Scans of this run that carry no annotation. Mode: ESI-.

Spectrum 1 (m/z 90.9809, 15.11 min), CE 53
mz: 53.788 80.806
Relative intensity: 91 100

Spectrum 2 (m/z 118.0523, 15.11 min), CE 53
mz: 74.025 85.982 97.983 102.912
Relative intensity: 100 31 33 34

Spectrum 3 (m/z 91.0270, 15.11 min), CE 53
mz: 58.080 66.528 67.016
Relative intensity: 85 100 90

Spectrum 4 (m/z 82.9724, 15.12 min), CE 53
mz: 53.440 55.571
Relative intensity: 100 90

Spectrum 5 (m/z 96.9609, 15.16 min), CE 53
mz: 78.959 79.958 96.961
Relative intensity: 3 38 100

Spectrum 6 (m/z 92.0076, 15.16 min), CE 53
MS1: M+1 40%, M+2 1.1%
mz: 52.349 62.946 68.859 89.429
Relative intensity: 71 70 70 100

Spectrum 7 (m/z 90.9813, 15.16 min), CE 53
mz: 55.521 71.417 71.442 81.047
Relative intensity: 68 75 73 100

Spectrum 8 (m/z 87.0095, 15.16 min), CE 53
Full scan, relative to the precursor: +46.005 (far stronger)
mz: 50.518 59.191
Relative intensity: 89 100

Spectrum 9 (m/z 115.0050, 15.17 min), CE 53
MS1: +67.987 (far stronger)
mz: 51.323 66.442 68.820 71.014 79.855 91.425 91.992 99.034
Relative intensity: 41 55 58 57 52 56 100 57

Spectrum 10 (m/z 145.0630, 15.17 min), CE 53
mz: 55.928 60.240 72.437 91.993 101.073 128.667
Relative intensity: 56 56 51 100 64 67

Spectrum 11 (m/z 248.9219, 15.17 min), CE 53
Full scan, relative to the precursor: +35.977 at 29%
mz: 61.988 91.994 96.961 99.927 123.158 227.812
Relative intensity: 49 40 37 100 28 32

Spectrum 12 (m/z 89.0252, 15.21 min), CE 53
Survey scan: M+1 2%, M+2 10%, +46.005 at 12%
mz: 63.385 89.025
Relative intensity: 2 100

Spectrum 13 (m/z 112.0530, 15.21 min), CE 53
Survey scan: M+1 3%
mz: 54.504 56.430 61.937 97.085 112.053
Relative intensity: 2 2 2 3 100

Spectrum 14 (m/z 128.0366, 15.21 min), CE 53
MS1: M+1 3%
mz: 69.205 100.884 114.709 128.037
Relative intensity: 9 9 9 100

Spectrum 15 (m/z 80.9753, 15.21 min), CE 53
mz: 56.932 75.242
Relative intensity: 88 100

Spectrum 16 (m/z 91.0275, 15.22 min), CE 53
mz: 51.107 59.763 60.605 63.671 64.837 69.734 79.940 85.849
Relative intensity: 81 83 84 88 100 99 95 87

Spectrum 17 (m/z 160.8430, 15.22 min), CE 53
mz: 51.149 51.190 51.584 58.000 58.938 67.744 84.194 91.572 130.289 160.843
Relative intensity: 26 26 36 27 25 30 30 29 35 100

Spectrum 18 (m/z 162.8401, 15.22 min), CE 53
mz: 56.826 82.103 91.991 96.255 162.840
Relative intensity: 24 24 33 29 100

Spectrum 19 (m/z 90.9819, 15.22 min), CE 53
mz: 50.812 56.275 63.288
Relative intensity: 69 77 100

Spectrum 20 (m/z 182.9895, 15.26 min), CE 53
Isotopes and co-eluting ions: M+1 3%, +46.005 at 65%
mz: 68.996 112.987
Relative intensity: 100 26

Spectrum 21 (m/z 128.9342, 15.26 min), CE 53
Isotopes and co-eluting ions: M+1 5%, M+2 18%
mz: 54.395 61.153 62.542 64.953 80.468 84.944 87.595 88.898
Relative intensity: 11 11 12 12 13 100 14 17

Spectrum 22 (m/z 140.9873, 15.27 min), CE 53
mz: 65.661 69.888 72.294 74.536 101.818 111.522 117.692 139.468
Relative intensity: 85 96 84 86 100 100 94 99

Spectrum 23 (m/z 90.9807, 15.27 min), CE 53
mz: 56.271 80.979
Relative intensity: 88 100

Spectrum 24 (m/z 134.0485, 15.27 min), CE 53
mz: 92.027 107.038 116.009 134.049
Relative intensity: 26 49 37 100

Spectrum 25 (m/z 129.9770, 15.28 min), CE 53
mz: 57.771 60.111 60.114 61.376 61.988 72.688 77.650 99.194
Relative intensity: 9 10 9 10 100 10 10 10

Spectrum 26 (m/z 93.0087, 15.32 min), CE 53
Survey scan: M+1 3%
mz: 56.223 61.226 65.014 86.713
Relative intensity: 68 63 100 78

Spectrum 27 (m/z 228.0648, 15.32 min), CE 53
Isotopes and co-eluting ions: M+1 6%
mz: 78.959 121.943 168.044 181.233
Relative intensity: 100 4 8 4

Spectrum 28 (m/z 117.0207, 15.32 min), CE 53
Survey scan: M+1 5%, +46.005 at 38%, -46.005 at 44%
mz: 73.030 101.126 110.040 117.021
Relative intensity: 100 12 13 15

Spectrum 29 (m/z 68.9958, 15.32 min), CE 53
mz: 69.010
Relative intensity: 100

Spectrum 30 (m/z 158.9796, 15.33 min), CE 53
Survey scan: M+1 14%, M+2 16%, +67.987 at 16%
mz: 60.025 65.886 65.985 91.988 91.993 102.990 120.073 134.878 147.146
Relative intensity: 28 31 34 44 72 100 33 31 42

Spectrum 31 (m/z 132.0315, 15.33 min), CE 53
mz: 52.370 57.876 68.454 88.041 91.993 118.958
Relative intensity: 59 54 67 100 70 67

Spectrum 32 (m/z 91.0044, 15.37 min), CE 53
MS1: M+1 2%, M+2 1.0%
mz: 53.813 58.814 63.971 69.164 71.540 73.817
Relative intensity: 91 100 89 92 89 99

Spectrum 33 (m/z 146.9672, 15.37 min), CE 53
mz: 61.988
Relative intensity: 100

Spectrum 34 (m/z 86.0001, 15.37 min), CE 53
mz: 79.301 86.001
Relative intensity: 21 100

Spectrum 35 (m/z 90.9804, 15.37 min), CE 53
mz: 51.174 67.037 72.993 82.509 83.249
Relative intensity: 72 76 100 74 71

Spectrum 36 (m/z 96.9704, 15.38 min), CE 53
mz: 70.915 78.959 79.958
Relative intensity: 2 53 100

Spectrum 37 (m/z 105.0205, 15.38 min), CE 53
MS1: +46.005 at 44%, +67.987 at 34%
mz: 59.014 60.595 61.116 70.723 99.165 105.021
Relative intensity: 100 14 15 16 15 16

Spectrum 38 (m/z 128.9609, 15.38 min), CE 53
mz: 60.074 80.085 84.944 91.988 91.994
Relative intensity: 15 14 100 20 19

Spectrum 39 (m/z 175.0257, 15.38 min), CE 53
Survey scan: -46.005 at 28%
mz: 52.719 57.091 57.779 62.130 65.275 72.333 87.158 91.992 118.968
Relative intensity: 50 54 79 52 56 66 67 90 100

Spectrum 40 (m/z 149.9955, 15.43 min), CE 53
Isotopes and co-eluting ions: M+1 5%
mz: 51.536 69.557 80.180 91.749 91.992
Relative intensity: 41 55 54 49 100

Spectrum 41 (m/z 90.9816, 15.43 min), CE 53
mz: 54.052 55.243 56.106 67.358 74.024 75.238
Relative intensity: 88 90 98 99 100 99

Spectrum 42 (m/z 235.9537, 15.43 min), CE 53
mz: 50.454 59.412 61.988 62.989 91.992 116.525 172.761 227.634
Relative intensity: 4 5 100 5 9 6 6 7

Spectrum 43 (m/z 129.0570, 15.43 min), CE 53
mz: 74.968 84.944 88.022 99.985
Relative intensity: 17 100 18 19

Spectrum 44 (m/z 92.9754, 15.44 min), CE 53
mz: 67.100
Relative intensity: 100

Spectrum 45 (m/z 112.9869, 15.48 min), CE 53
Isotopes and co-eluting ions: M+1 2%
mz: 68.996 112.987
Relative intensity: 100 4

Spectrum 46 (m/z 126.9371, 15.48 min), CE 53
mz: 57.252 63.574 69.627 82.947 91.990 121.523
Relative intensity: 6 7 7 100 11 9

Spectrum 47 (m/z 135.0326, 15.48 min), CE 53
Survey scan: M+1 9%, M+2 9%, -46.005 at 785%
mz: 65.015 66.010 89.025 91.992 92.026 108.893 123.850 135.033
Relative intensity: 43 14 32 12 100 11 12 84

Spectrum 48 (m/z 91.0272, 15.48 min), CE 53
mz: 90.265 90.973
Relative intensity: 100 93

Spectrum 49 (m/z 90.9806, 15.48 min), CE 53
mz: 51.511 76.259 78.580 84.932
Relative intensity: 73 90 90 100

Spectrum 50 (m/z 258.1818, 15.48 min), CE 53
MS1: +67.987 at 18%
mz: 60.456 72.194 100.853 114.092 138.566 158.202
Relative intensity: 73 89 100 91 98 99

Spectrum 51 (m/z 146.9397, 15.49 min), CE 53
mz: 61.988
Relative intensity: 100

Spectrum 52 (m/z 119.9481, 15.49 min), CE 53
mz: 57.383 60.620 61.986 61.988 89.291 103.914
Relative intensity: 13 12 19 100 15 16

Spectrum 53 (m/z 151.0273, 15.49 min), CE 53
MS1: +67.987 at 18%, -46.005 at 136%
mz: 76.052 86.893 91.992 93.975 103.995
Relative intensity: 66 64 100 70 77

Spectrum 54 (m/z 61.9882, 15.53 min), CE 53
mz: 61.988
Relative intensity: 100

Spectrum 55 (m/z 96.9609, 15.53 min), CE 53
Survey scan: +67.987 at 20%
mz: 78.960 79.958 91.990 96.961
Relative intensity: 30 37 2 100

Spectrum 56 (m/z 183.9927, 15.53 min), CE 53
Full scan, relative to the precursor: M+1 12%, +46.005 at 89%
mz: 68.996 69.999 112.987 113.990 173.047
Relative intensity: 100 59 12 20 8

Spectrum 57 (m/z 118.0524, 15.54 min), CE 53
mz: 52.558 56.617 60.197 68.854 68.859 72.009 74.025 79.425 91.792 104.826
Relative intensity: 46 44 53 50 51 67 100 51 51 51

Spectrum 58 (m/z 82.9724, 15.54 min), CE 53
mz: 53.907 62.956
Relative intensity: 100 99

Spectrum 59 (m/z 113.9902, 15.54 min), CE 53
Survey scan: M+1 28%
mz: 52.555 59.453 59.942 63.354 68.996 72.282 100.325 108.668
Relative intensity: 80 77 85 74 100 81 99 88

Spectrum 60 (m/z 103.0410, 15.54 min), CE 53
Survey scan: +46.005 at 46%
mz: 57.304 59.014 63.994 74.306
Relative intensity: 74 100 74 77

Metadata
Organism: Mus musculus
Acquired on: Thermo Q Exactive Orbitrap
Dose: 3 µg per mouse
Material: duodenum intestinal content
Treatment: intracerebroventricular leptin
Time: 4 h after injection
Sample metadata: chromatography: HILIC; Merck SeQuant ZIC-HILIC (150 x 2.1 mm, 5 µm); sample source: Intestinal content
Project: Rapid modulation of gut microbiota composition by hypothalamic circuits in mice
